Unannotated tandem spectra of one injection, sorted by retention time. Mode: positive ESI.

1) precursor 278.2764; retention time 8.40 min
| # | Peak m/z | rel. int. |
| ---: | ---: | ---: |
| 1 | 98.9741 | 2 |
| 2 | 121.0279 | 4 |
| 3 | 149.0223 | 100 |
| 4 | 158.0126 | 7 |
| 5 | 205.0859 | 18 |

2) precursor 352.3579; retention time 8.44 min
| # | Peak m/z | rel. int. |
| ---: | ---: | ---: |
| 1 | 74.0980 | 70 |
| 2 | 279.0934 | 3 |
| 3 | 352.3574 | 100 |

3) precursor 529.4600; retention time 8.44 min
| # | Peak m/z | rel. int. |
| ---: | ---: | ---: |
| 1 | 147.0439 | 38 |
| 2 | 165.0553 | 49 |
| 3 | 203.1066 | 44 |
| 4 | 221.1180 | 50 |
| 5 | 251.1376 | 9 |
| 6 | 259.1683 | 100 |
| 7 | 277.1813 | 13 |
| 8 | 301.1312 | 10 |
| 9 | 473.3953 | 34 |
| 10 | 473.4229 | 33 |

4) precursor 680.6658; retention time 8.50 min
| # | Peak m/z | rel. int. |
| ---: | ---: | ---: |
| 1 | 59.0628 | 14 |
| 2 | 264.2684 | 1 |
| 3 | 495.2661 | 4 |
| 4 | 551.3286 | 5 |
| 5 | 604.6028 | 4 |
| 6 | 607.3912 | 8 |
| 7 | 622.6093 | 1 |
| 8 | 662.6473 | 1 |
| 9 | 663.4520 | 30 |
| 10 | 680.6663 | 100 |

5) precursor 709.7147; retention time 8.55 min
| # | Peak m/z | rel. int. |
| ---: | ---: | ---: |
| 1 | 88.1122 | 22 |
| 2 | 264.2689 | 2 |
| 3 | 431.2430 | 1 |
| 4 | 586.5854 | 1 |
| 5 | 594.5120 | 1 |
| 6 | 604.6035 | 12 |
| 7 | 622.6123 | 6 |
| 8 | 707.4950 | 1 |
| 9 | 709.7188 | 100 |

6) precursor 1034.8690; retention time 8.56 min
| # | Peak m/z | rel. int. |
| ---: | ---: | ---: |
| 1 | 413.2645 | 11 |
| 2 | 644.5918 | 100 |
| 3 | 1034.8711 | 77 |

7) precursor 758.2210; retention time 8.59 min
| # | Peak m/z | rel. int. |
| ---: | ---: | ---: |
| 1 | 147.0649 | 1 |
| 2 | 184.0721 | 3 |
| 3 | 221.0841 | 3 |
| 4 | 281.0509 | 14 |
| 5 | 341.0189 | 6 |
| 6 | 355.0666 | 6 |
| 7 | 415.0366 | 5 |
| 8 | 429.0887 | 8 |
| 9 | 503.1064 | 13 |
| 10 | 758.2223 | 100 |

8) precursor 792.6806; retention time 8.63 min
| # | Peak m/z | rel. int. |
| ---: | ---: | ---: |
| 1 | 88.1134 | 10 |
| 2 | 310.3109 | 31 |
| 3 | 385.2719 | 20 |
| 4 | 493.3886 | 4 |
| 5 | 519.4019 | 3 |
| 6 | 603.5476 | 3 |
| 7 | 607.5578 | 3 |
| 8 | 641.5420 | 5 |
| 9 | 774.5502 | 2 |
| 10 | 792.6766 | 100 |

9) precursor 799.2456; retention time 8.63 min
| # | Peak m/z | rel. int. |
| ---: | ---: | ---: |
| 1 | 59.0623 | 7 |
| 2 | 149.0266 | 6 |
| 3 | 150.0247 | 2 |
| 4 | 279.1611 | 3 |
| 5 | 391.2860 | 20 |
| 6 | 392.2883 | 13 |
| 7 | 737.4327 | 3 |
| 8 | 737.4568 | 1 |
| 9 | 739.4044 | 3 |
| 10 | 799.2453 | 100 |

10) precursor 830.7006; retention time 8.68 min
| # | Peak m/z | rel. int. |
| ---: | ---: | ---: |
| 1 | 184.0723 | 10 |
| 2 | 830.6989 | 100 |

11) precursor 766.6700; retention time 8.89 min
| # | Peak m/z | rel. int. |
| ---: | ---: | ---: |
| 1 | 88.1124 | 9 |
| 2 | 102.1300 | 3 |
| 3 | 282.2823 | 2 |
| 4 | 580.5410 | 4 |
| 5 | 581.5348 | 16 |
| 6 | 625.5079 | 3 |
| 7 | 706.5070 | 4 |
| 8 | 725.5439 | 7 |
| 9 | 749.5011 | 4 |
| 10 | 766.6613 | 100 |

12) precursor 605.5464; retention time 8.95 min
| # | Peak m/z | rel. int. |
| ---: | ---: | ---: |
| 1 | 215.1472 | 1 |
| 2 | 223.0501 | 2 |
| 3 | 265.2730 | 1 |
| 4 | 271.2051 | 2 |
| 5 | 279.1156 | 7 |
| 6 | 297.1259 | 1 |
| 7 | 335.1823 | 5 |
| 8 | 569.5835 | 1 |
| 9 | 587.5784 | 3 |
| 10 | 605.5483 | 100 |

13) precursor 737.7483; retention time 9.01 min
| # | Peak m/z | rel. int. |
| ---: | ---: | ---: |
| 1 | 88.1119 | 18 |
| 2 | 264.2705 | 1 |
| 3 | 579.5332 | 4 |
| 4 | 632.6328 | 12 |
| 5 | 650.6384 | 7 |
| 6 | 702.5714 | 6 |
| 7 | 720.5567 | 2 |
| 8 | 720.5826 | 1 |
| 9 | 720.6022 | 1 |
| 10 | 737.7458 | 100 |

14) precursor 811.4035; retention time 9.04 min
| # | Peak m/z | rel. int. |
| ---: | ---: | ---: |
| 1 | 184.0721 | 9 |
| 2 | 185.0756 | 1 |
| 3 | 310.3134 | 1 |
| 4 | 387.2860 | 1 |
| 5 | 709.3781 | 29 |
| 6 | 794.5573 | 1 |
| 7 | 811.4044 | 100 |

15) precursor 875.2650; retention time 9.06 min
| # | Peak m/z | rel. int. |
| ---: | ---: | ---: |
| 1 | 59.0625 | 4 |
| 2 | 184.0723 | 10 |
| 3 | 185.0757 | 1 |
| 4 | 782.5515 | 1 |
| 5 | 787.6172 | 1 |
| 6 | 788.6029 | 2 |
| 7 | 875.2615 | 100 |

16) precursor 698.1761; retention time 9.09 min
| # | Peak m/z | rel. int. |
| ---: | ---: | ---: |
| 1 | 369.3552 | 6 |
| 2 | 370.3533 | 7 |
| 3 | 371.3611 | 2 |
| 4 | 521.1384 | 11 |
| 5 | 594.1655 | 18 |
| 6 | 638.1587 | 100 |
| 7 | 656.1732 | 15 |
| 8 | 679.6718 | 2 |
| 9 | 698.1809 | 67 |

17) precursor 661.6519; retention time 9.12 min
| # | Peak m/z | rel. int. |
| ---: | ---: | ---: |
| 1 | 301.1401 | 8 |
| 2 | 337.2730 | 4 |
| 3 | 346.3365 | 6 |
| 4 | 360.3484 | 6 |
| 5 | 626.6116 | 100 |
| 6 | 643.6021 | 11 |

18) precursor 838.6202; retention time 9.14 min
| # | Peak m/z | rel. int. |
| ---: | ---: | ---: |
| 1 | 184.0721 | 99 |
| 2 | 761.5011 | 67 |
| 3 | 773.5473 | 43 |
| 4 | 780.5558 | 19 |
| 5 | 791.5357 | 23 |
| 6 | 791.5632 | 33 |
| 7 | 795.6344 | 14 |
| 8 | 804.5546 | 63 |
| 9 | 820.5475 | 100 |
| 10 | 820.5927 | 12 |

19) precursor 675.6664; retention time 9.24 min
| # | Peak m/z | rel. int. |
| ---: | ---: | ---: |
| 1 | 360.3514 | 27 |
| 2 | 640.6269 | 100 |
| 3 | 658.6401 | 4 |
| 4 | 675.6644 | 11 |

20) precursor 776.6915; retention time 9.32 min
| # | Peak m/z | rel. int. |
| ---: | ---: | ---: |
| 1 | 88.1121 | 12 |
| 2 | 118.0845 | 2 |
| 3 | 119.0285 | 5 |
| 4 | 360.3518 | 5 |
| 5 | 369.3512 | 4 |
| 6 | 640.6307 | 55 |
| 7 | 675.6689 | 15 |
| 8 | 716.4637 | 4 |
| 9 | 759.7405 | 3 |
| 10 | 776.6836 | 100 |

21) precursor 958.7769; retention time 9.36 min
| # | Peak m/z | rel. int. |
| ---: | ---: | ---: |
| 1 | 301.1402 | 26 |
| 2 | 680.6185 | 100 |
| 3 | 958.7715 | 55 |

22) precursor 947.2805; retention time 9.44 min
| # | Peak m/z | rel. int. |
| ---: | ---: | ---: |
| 1 | 59.0626 | 3 |
| 2 | 887.4019 | 1 |
| 3 | 887.5789 | 1 |
| 4 | 887.6027 | 1 |
| 5 | 947.2872 | 100 |

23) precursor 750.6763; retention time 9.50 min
| # | Peak m/z | rel. int. |
| ---: | ---: | ---: |
| 1 | 88.1123 | 18 |
| 2 | 479.4056 | 1 |
| 3 | 493.4240 | 1 |
| 4 | 507.4352 | 1 |
| 5 | 748.2812 | 1 |
| 6 | 750.6732 | 100 |

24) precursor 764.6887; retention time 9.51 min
| # | Peak m/z | rel. int. |
| ---: | ---: | ---: |
| 1 | 101.1080 | 1 |
| 2 | 102.1280 | 21 |
| 3 | 369.3495 | 3 |
| 4 | 413.2685 | 2 |
| 5 | 579.5328 | 36 |
| 6 | 617.1801 | 5 |
| 7 | 623.5008 | 2 |
| 8 | 663.4532 | 1 |
| 9 | 702.6104 | 1 |
| 10 | 764.6876 | 100 |

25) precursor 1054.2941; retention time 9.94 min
| # | Peak m/z | rel. int. |
| ---: | ---: | ---: |
| 1 | 184.0720 | 6 |
| 2 | 185.0759 | 1 |
| 3 | 221.0826 | 3 |
| 4 | 281.0522 | 4 |
| 5 | 355.0694 | 11 |
| 6 | 415.0415 | 1 |
| 7 | 429.0895 | 7 |
| 8 | 503.1070 | 6 |
| 9 | 1037.2821 | 2 |
| 10 | 1054.2931 | 100 |

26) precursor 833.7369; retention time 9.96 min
| # | Peak m/z | rel. int. |
| ---: | ---: | ---: |
| 1 | 59.0634 | 3 |
| 2 | 184.0715 | 4 |
| 3 | 547.4680 | 2 |
| 4 | 650.5187 | 4 |
| 5 | 650.5474 | 4 |
| 6 | 774.5134 | 11 |
| 7 | 815.6469 | 7 |
| 8 | 815.6930 | 2 |
| 9 | 815.7822 | 2 |
| 10 | 833.7278 | 100 |

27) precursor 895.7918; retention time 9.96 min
| # | Peak m/z | rel. int. |
| ---: | ---: | ---: |
| 1 | 573.4875 | 60 |
| 2 | 574.4908 | 100 |
| 3 | 596.4727 | 19 |
| 4 | 597.4875 | 34 |
| 5 | 598.4906 | 64 |
| 6 | 599.5023 | 28 |
| 7 | 600.5061 | 53 |
| 8 | 602.5197 | 26 |
| 9 | 624.5056 | 39 |
| 10 | 878.7314 | 90 |

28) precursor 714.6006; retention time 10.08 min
| # | Peak m/z | rel. int. |
| ---: | ---: | ---: |
| 1 | 147.1175 | 4 |
| 2 | 161.1331 | 4 |
| 3 | 203.1824 | 2 |
| 4 | 245.2281 | 3 |
| 5 | 273.2610 | 3 |
| 6 | 287.2728 | 2 |
| 7 | 367.3354 | 14 |
| 8 | 369.3506 | 100 |
| 9 | 385.3481 | 7 |
| 10 | 714.6012 | 61 |

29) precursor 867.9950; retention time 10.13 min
| # | Peak m/z | rel. int. |
| ---: | ---: | ---: |
| 1 | 561.4865 | 41 |
| 2 | 563.7891 | 76 |
| 3 | 564.7922 | 32 |
| 4 | 564.8174 | 28 |
| 5 | 565.8040 | 28 |
| 6 | 580.5118 | 28 |
| 7 | 599.5217 | 34 |
| 8 | 611.8674 | 100 |
| 9 | 611.8921 | 32 |
| 10 | 810.5918 | 45 |

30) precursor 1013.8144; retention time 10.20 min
| # | Peak m/z | rel. int. |
| ---: | ---: | ---: |
| 1 | 59.0624 | 3 |
| 2 | 430.3776 | 2 |
| 3 | 431.3765 | 1 |
| 4 | 928.7460 | 15 |
| 5 | 931.7435 | 2 |
| 6 | 953.6511 | 3 |
| 7 | 953.7001 | 3 |
| 8 | 953.7394 | 7 |
| 9 | 1010.5461 | 1 |
| 10 | 1013.8247 | 100 |

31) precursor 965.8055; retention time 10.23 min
| # | Peak m/z | rel. int. |
| ---: | ---: | ---: |
| 1 | 59.0629 | 4 |
| 2 | 429.3708 | 15 |
| 3 | 430.3792 | 7 |
| 4 | 445.3658 | 6 |
| 5 | 488.4330 | 11 |
| 6 | 503.4170 | 2 |
| 7 | 504.4251 | 2 |
| 8 | 880.7473 | 1 |
| 9 | 927.7338 | 3 |
| 10 | 965.8131 | 100 |

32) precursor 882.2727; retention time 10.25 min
| # | Peak m/z | rel. int. |
| ---: | ---: | ---: |
| 1 | 577.8065 | 11 |
| 2 | 578.8156 | 17 |
| 3 | 579.8243 | 12 |
| 4 | 580.8358 | 5 |
| 5 | 599.5347 | 3 |
| 6 | 609.8599 | 8 |
| 7 | 610.8734 | 6 |
| 8 | 611.8770 | 5 |
| 9 | 612.8759 | 4 |
| 10 | 882.2690 | 100 |

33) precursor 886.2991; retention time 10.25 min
| # | Peak m/z | rel. int. |
| ---: | ---: | ---: |
| 1 | 580.8237 | 4 |
| 2 | 581.8348 | 50 |
| 3 | 582.8362 | 4 |
| 4 | 612.8890 | 2 |
| 5 | 613.8907 | 26 |
| 6 | 614.8917 | 2 |
| 7 | 867.8397 | 3 |
| 8 | 868.7410 | 1 |
| 9 | 886.2969 | 100 |

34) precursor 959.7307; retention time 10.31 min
| # | Peak m/z | rel. int. |
| ---: | ---: | ---: |
| 1 | 877.7239 | 100 |
| 2 | 901.7032 | 2 |
| 3 | 901.7361 | 4 |
| 4 | 959.7247 | 56 |

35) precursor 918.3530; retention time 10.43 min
| # | Peak m/z | rel. int. |
| ---: | ---: | ---: |
| 1 | 611.9360 | 3 |
| 2 | 612.8849 | 30 |
| 3 | 613.8902 | 100 |
| 4 | 614.8987 | 31 |
| 5 | 615.8957 | 3 |
| 6 | 915.4248 | 3 |
| 7 | 918.3506 | 97 |

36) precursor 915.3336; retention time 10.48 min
| # | Peak m/z | rel. int. |
| ---: | ---: | ---: |
| 1 | 609.8676 | 12 |
| 2 | 610.8721 | 66 |
| 3 | 611.8790 | 67 |
| 4 | 612.8846 | 53 |
| 5 | 613.8912 | 27 |
| 6 | 614.8943 | 4 |
| 7 | 912.4058 | 3 |
| 8 | 915.3326 | 100 |

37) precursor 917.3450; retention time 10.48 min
| # | Peak m/z | rel. int. |
| ---: | ---: | ---: |
| 1 | 610.9047 | 4 |
| 2 | 611.8798 | 26 |
| 3 | 612.8843 | 94 |
| 4 | 613.8905 | 74 |
| 5 | 614.8963 | 19 |
| 6 | 914.4167 | 4 |
| 7 | 917.3446 | 100 |

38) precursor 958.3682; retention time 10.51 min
| # | Peak m/z | rel. int. |
| ---: | ---: | ---: |
| 1 | 59.0630 | 4 |
| 2 | 102.1287 | 2 |
| 3 | 719.5828 | 1 |
| 4 | 958.3736 | 100 |

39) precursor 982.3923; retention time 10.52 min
| # | Peak m/z | rel. int. |
| ---: | ---: | ---: |
| 1 | 88.1129 | 11 |
| 2 | 601.5054 | 3 |
| 3 | 602.5264 | 2 |
| 4 | 625.5111 | 2 |
| 5 | 922.3002 | 3 |
| 6 | 923.3129 | 5 |
| 7 | 982.3890 | 100 |

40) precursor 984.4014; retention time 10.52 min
| # | Peak m/z | rel. int. |
| ---: | ---: | ---: |
| 1 | 88.1134 | 10 |
| 2 | 102.1284 | 4 |
| 3 | 628.5428 | 1 |
| 4 | 984.4072 | 100 |

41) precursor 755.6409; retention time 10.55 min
| # | Peak m/z | rel. int. |
| ---: | ---: | ---: |
| 1 | 59.0623 | 9 |
| 2 | 369.3620 | 10 |
| 3 | 370.3523 | 8 |
| 4 | 410.3889 | 6 |
| 5 | 614.5430 | 9 |
| 6 | 695.5578 | 7 |
| 7 | 696.5742 | 13 |
| 8 | 696.5942 | 9 |
| 9 | 697.5881 | 4 |
| 10 | 755.6418 | 100 |

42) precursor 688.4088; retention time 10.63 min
| # | Peak m/z | rel. int. |
| ---: | ---: | ---: |
| 1 | 161.1345 | 2 |
| 2 | 205.0839 | 4 |
| 3 | 367.3227 | 9 |
| 4 | 369.3519 | 100 |
| 5 | 393.2835 | 7 |
| 6 | 629.3109 | 3 |
| 7 | 671.5093 | 8 |

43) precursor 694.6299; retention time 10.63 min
| # | Peak m/z | rel. int. |
| ---: | ---: | ---: |
| 1 | 369.3509 | 8 |
| 2 | 370.3532 | 33 |
| 3 | 371.3571 | 53 |
| 4 | 372.3609 | 39 |
| 5 | 373.3627 | 11 |
| 6 | 407.2556 | 2 |
| 7 | 579.5325 | 100 |
| 8 | 677.6057 | 2 |
| 9 | 694.6259 | 41 |

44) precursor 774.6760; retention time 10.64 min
| # | Peak m/z | rel. int. |
| ---: | ---: | ---: |
| 1 | 60.0457 | 2 |
| 2 | 102.0900 | 28 |
| 3 | 102.1281 | 10 |
| 4 | 184.0706 | 2 |
| 5 | 259.2403 | 1 |
| 6 | 343.2011 | 1 |
| 7 | 345.1979 | 1 |
| 8 | 369.3498 | 21 |
| 9 | 470.4237 | 2 |
| 10 | 774.6736 | 100 |

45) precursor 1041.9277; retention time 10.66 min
| # | Peak m/z | rel. int. |
| ---: | ---: | ---: |
| 1 | 369.3507 | 28 |
| 2 | 577.5169 | 2 |
| 3 | 603.5311 | 2 |
| 4 | 671.5770 | 1 |
| 5 | 673.5936 | 6 |
| 6 | 737.6938 | 1 |
| 7 | 876.8129 | 1 |
| 8 | 883.7493 | 1 |
| 9 | 907.7597 | 1 |
| 10 | 1041.9354 | 100 |

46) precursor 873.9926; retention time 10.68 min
| # | Peak m/z | rel. int. |
| ---: | ---: | ---: |
| 1 | 575.4990 | 62 |
| 2 | 576.5078 | 100 |
| 3 | 577.5146 | 16 |
| 4 | 599.5117 | 22 |
| 5 | 600.5038 | 62 |
| 6 | 601.5224 | 17 |
| 7 | 602.5125 | 19 |
| 8 | 786.6147 | 50 |
| 9 | 856.7430 | 19 |
| 10 | 856.7855 | 21 |

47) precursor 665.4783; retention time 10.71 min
| # | Peak m/z | rel. int. |
| ---: | ---: | ---: |
| 1 | 161.1326 | 4 |
| 2 | 175.1491 | 4 |
| 3 | 368.1896 | 5 |
| 4 | 369.3516 | 100 |
| 5 | 370.3547 | 29 |
| 6 | 553.3330 | 5 |
| 7 | 609.4108 | 6 |
| 8 | 630.5305 | 7 |
| 9 | 648.5590 | 8 |
| 10 | 665.4739 | 9 |

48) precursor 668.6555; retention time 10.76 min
| # | Peak m/z | rel. int. |
| ---: | ---: | ---: |
| 1 | 147.1162 | 2 |
| 2 | 161.1322 | 3 |
| 3 | 162.1350 | 2 |
| 4 | 244.2127 | 2 |
| 5 | 369.3509 | 49 |
| 6 | 370.3545 | 100 |
| 7 | 371.3579 | 77 |

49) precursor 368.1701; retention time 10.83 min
| # | Peak m/z | rel. int. |
| ---: | ---: | ---: |
| 1 | 88.1126 | 100 |
| 2 | 89.1154 | 43 |
| 3 | 90.1186 | 5 |
| 4 | 281.1025 | 3 |
| 5 | 323.3063 | 3 |
| 6 | 351.2363 | 2 |

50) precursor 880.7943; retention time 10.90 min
| # | Peak m/z | rel. int. |
| ---: | ---: | ---: |
| 1 | 551.4982 | 4 |
| 2 | 577.5155 | 20 |
| 3 | 578.5203 | 67 |
| 4 | 579.5257 | 100 |
| 5 | 580.5319 | 67 |
| 6 | 581.5375 | 72 |
| 7 | 605.5479 | 19 |
| 8 | 606.5482 | 74 |
| 9 | 607.5562 | 89 |
| 10 | 878.0176 | 5 |

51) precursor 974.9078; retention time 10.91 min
| # | Peak m/z | rel. int. |
| ---: | ---: | ---: |
| 1 | 88.1123 | 9 |
| 2 | 369.3490 | 1 |
| 3 | 579.5242 | 1 |
| 4 | 871.7642 | 1 |
| 5 | 872.7799 | 10 |
| 6 | 873.7753 | 37 |
| 7 | 916.7758 | 1 |
| 8 | 974.9053 | 100 |

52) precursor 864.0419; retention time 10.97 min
| # | Peak m/z | rel. int. |
| ---: | ---: | ---: |
| 1 | 562.5266 | 7 |
| 2 | 563.5387 | 49 |
| 3 | 564.5406 | 100 |
| 4 | 565.5529 | 12 |
| 5 | 566.5579 | 26 |
| 6 | 589.5471 | 9 |
| 7 | 590.5603 | 23 |
| 8 | 603.5377 | 6 |
| 9 | 604.5367 | 15 |
| 10 | 846.7973 | 19 |

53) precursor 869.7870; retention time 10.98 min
| # | Peak m/z | rel. int. |
| ---: | ---: | ---: |
| 1 | 579.5303 | 12 |
| 2 | 580.5369 | 56 |
| 3 | 581.5400 | 100 |
| 4 | 582.5428 | 82 |

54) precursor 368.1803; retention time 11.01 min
| # | Peak m/z | rel. int. |
| ---: | ---: | ---: |
| 1 | 88.1127 | 100 |
| 2 | 89.1153 | 52 |
| 3 | 90.1194 | 7 |
| 4 | 323.3116 | 4 |

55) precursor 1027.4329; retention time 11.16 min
| # | Peak m/z | rel. int. |
| ---: | ---: | ---: |
| 1 | 616.9454 | 2 |
| 2 | 633.9277 | 13 |
| 3 | 634.9350 | 74 |
| 4 | 635.9339 | 10 |
| 5 | 759.0052 | 2 |
| 6 | 760.0206 | 11 |
| 7 | 761.0118 | 2 |
| 8 | 902.3334 | 3 |
| 9 | 969.8243 | 2 |
| 10 | 1027.4358 | 100 |

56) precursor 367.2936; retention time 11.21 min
| # | Peak m/z | rel. int. |
| ---: | ---: | ---: |
| 1 | 88.1130 | 100 |
| 2 | 89.1161 | 35 |

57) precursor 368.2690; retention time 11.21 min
| # | Peak m/z | rel. int. |
| ---: | ---: | ---: |
| 1 | 88.1125 | 100 |
| 2 | 89.1164 | 50 |
| 3 | 90.1194 | 8 |
| 4 | 102.0908 | 3 |
| 5 | 199.9677 | 3 |
| 6 | 302.1419 | 3 |
| 7 | 323.3175 | 2 |
| 8 | 351.1905 | 3 |
| 9 | 368.2729 | 56 |

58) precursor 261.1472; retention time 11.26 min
| # | Peak m/z | rel. int. |
| ---: | ---: | ---: |
| 1 | 98.9770 | 100 |
| 2 | 99.9796 | 16 |
| 3 | 141.0043 | 19 |
| 4 | 149.0215 | 14 |
| 5 | 158.9978 | 20 |
| 6 | 160.0005 | 15 |
| 7 | 177.0015 | 21 |
| 8 | 200.9211 | 22 |
| 9 | 201.0722 | 17 |
| 10 | 244.1751 | 18 |

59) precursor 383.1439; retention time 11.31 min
| # | Peak m/z | rel. int. |
| ---: | ---: | ---: |
| 1 | 301.1407 | 100 |
| 2 | 383.1447 | 11 |

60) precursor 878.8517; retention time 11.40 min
| # | Peak m/z | rel. int. |
| ---: | ---: | ---: |
| 1 | 563.5349 | 11 |
| 2 | 577.5399 | 26 |
| 3 | 578.5314 | 10 |
| 4 | 579.5668 | 100 |
| 5 | 591.5628 | 47 |
| 6 | 593.5918 | 28 |
| 7 | 605.5782 | 53 |
| 8 | 607.6036 | 12 |
| 9 | 619.5984 | 26 |
| 10 | 861.8328 | 23 |

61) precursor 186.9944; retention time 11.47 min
| # | Peak m/z | rel. int. |
| ---: | ---: | ---: |
| 1 | 88.0220 | 6 |
| 2 | 104.9920 | 100 |
| 3 | 105.0699 | 2 |
| 4 | 113.9756 | 3 |
| 5 | 127.9550 | 13 |
| 6 | 145.0941 | 3 |
| 7 | 145.9664 | 5 |
| 8 | 169.0835 | 4 |
| 9 | 169.9662 | 19 |
| 10 | 186.9934 | 54 |

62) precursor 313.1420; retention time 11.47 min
| # | Peak m/z | rel. int. |
| ---: | ---: | ---: |
| 1 | 91.0545 | 66 |
| 2 | 105.0293 | 17 |
| 3 | 149.0225 | 100 |
| 4 | 187.0305 | 9 |
| 5 | 205.0840 | 26 |
| 6 | 226.9887 | 15 |
| 7 | 230.9393 | 7 |
| 8 | 231.0550 | 7 |
| 9 | 269.0348 | 30 |
| 10 | 313.1449 | 38 |

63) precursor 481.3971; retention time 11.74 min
| # | Peak m/z | rel. int. |
| ---: | ---: | ---: |
| 1 | 88.1127 | 64 |
| 2 | 89.1156 | 27 |
| 3 | 167.9935 | 26 |
| 4 | 168.9977 | 9 |
| 5 | 203.0564 | 13 |
| 6 | 317.1187 | 9 |
| 7 | 413.2664 | 91 |
| 8 | 423.3336 | 10 |
| 9 | 464.3925 | 9 |
| 10 | 481.3943 | 100 |

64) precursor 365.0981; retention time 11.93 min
| # | Peak m/z | rel. int. |
| ---: | ---: | ---: |
| 1 | 88.1124 | 8 |
| 2 | 128.9550 | 5 |
| 3 | 149.0220 | 19 |
| 4 | 205.0845 | 5 |
| 5 | 263.0161 | 14 |
| 6 | 279.1559 | 7 |
| 7 | 304.9445 | 5 |
| 8 | 320.2928 | 100 |
| 9 | 320.9765 | 22 |
| 10 | 330.2486 | 6 |

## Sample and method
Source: Mus musculus
Treatment: high-fat diet plus streptozotocin
Strain: C57BL/6
Material: plasma
Time: 24 weeks of age
Dataset: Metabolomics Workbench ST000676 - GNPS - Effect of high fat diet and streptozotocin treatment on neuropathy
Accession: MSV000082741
